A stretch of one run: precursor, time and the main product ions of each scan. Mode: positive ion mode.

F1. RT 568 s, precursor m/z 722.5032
(383.1419,6.0)
(439.1993,19.0)
(440.2003,5.9)
(495.2594,55.1)
(496.2626,23.2)
(497.2712,5.0)
(551.3262,45.4)
(552.3260,15.7)
(553.3287,4.5)
(607.3856,15.5)
(608.3890,12.4)
(663.4473,3.1)
(664.4557,3.4)
(685.4321,100.0)
(686.4344,19.6)
(703.4249,3.2)

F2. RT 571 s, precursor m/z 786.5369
(123.0885,15.0)
(124.0848,100.0)
(125.0818,14.9)
(383.1385,6.5)
(439.1993,10.7)
(440.1976,4.6)
(495.2588,36.3)
(496.2639,15.5)
(551.3253,36.2)
(552.3283,13.1)
(607.3812,11.3)
(608.3887,7.1)
(663.4459,3.9)

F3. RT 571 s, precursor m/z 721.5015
(147.1192,3.7)
(327.0836,5.5)
(363.1473,4.2)
(383.1342,18.9)
(439.2000,22.1)
(440.2017,8.9)
(495.2607,98.2)
(496.2657,15.7)
(497.2642,9.8)
(551.1248,4.9)
(551.3212,52.8)
(552.3270,23.7)
(553.3270,7.3)
(607.3872,24.4)
(608.3864,14.4)
(609.4044,5.5)
(663.4493,12.4)
(664.4517,4.6)
(685.4294,100.0)
(686.4312,16.3)

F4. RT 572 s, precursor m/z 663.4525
(307.1111,6.3)
(327.0719,10.5)
(383.1373,25.0)
(439.2022,36.9)
(440.2070,11.8)
(495.2638,100.0)
(496.2591,36.6)
(497.2798,6.0)
(551.3196,43.3)
(552.3387,14.5)
(607.3772,7.8)
(608.3751,7.7)
(663.4532,5.2)

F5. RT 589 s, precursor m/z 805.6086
(124.0856,8.4)
(342.3095,5.4)
(521.2966,4.9)
(522.3048,10.9)
(525.3460,4.3)
(673.6081,5.5)
(790.5411,6.8)
(801.6053,5.4)
(803.5975,15.9)
(805.6122,100.0)

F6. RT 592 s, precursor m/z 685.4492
(367.1393,17.7)
(417.3022,40.0)
(423.2230,26.5)
(550.5214,18.2)
(571.4780,26.5)
(573.3027,24.1)
(616.5089,27.1)
(629.3671,100.0)
(630.3845,55.3)
(683.5325,17.1)

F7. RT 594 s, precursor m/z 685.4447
(263.2293,18.5)
(359.2701,32.7)
(423.2000,32.7)
(550.5195,16.7)
(551.3060,19.1)
(551.4995,17.3)
(553.3239,23.5)
(571.4581,24.7)
(573.3148,21.0)
(573.4698,21.0)
(615.4889,100.0)
(616.4830,53.7)
(617.5068,19.7)
(629.3661,79.0)
(630.3688,43.8)

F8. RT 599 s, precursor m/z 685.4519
(311.2629,15.9)
(367.1337,19.9)
(549.4715,18.8)
(551.5137,23.9)
(573.3127,23.3)
(573.4993,21.6)
(615.4889,100.0)
(616.4956,50.6)
(617.4969,19.9)
(629.3651,68.8)
(630.3787,54.0)
(631.3797,17.0)

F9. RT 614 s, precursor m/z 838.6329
(124.0838,5.1)
(196.9876,2.8)
(353.2670,3.8)
(500.3032,5.3)
(613.4685,7.8)
(614.4755,3.1)
(658.5591,2.8)
(682.7990,4.9)
(751.7171,3.6)
(833.6797,3.0)
(836.5964,3.6)
(838.6333,100.0)

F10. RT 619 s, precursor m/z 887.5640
(104.1065,1.6)
(404.3863,1.9)
(459.2178,6.9)
(460.2318,3.4)
(461.2429,1.6)
(473.2347,2.8)
(487.2498,2.7)
(488.2398,1.8)
(503.2514,2.4)
(504.2386,2.9)
(515.2470,3.6)
(516.2509,4.4)
(532.2884,2.0)
(533.2549,8.4)
(534.2516,1.8)
(547.2694,2.4)
(563.2330,1.5)
(575.2717,7.8)
(576.2712,3.9)
(592.2708,3.4)
(593.2766,10.0)
(594.2727,1.6)
(607.2589,4.4)
(608.2604,1.7)
(609.2714,3.8)
(809.5576,3.7)
(810.5560,1.8)
(820.6173,2.9)
(821.6411,1.8)
(823.2773,1.7)
(825.5292,3.7)
(827.5515,7.2)
(828.5590,6.5)
(829.5763,2.1)
(885.5522,2.9)
(887.5746,100.0)

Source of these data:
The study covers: Solanum lycopersicum, Capsicum annuum, Solanum umbelliferum
Mass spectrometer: micrOTOF-Q II
Preparation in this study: Tissue extracted in 2:2:1 ethyl acetate:methanol:water with bead beating, dried, resuspended in 9:1 methanol:water; Agilent 1290 UHPLC, C18 Kinetex column, Bruker QTOF ESI positive, DDA.
This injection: extract: ethyl acetate:methanol:water 2:2:1
Data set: 3D Nightshades MTQ
Tags: Plant, Metabolomics, Untargeted Metabolomics, GNPS, Nightshade
MassIVE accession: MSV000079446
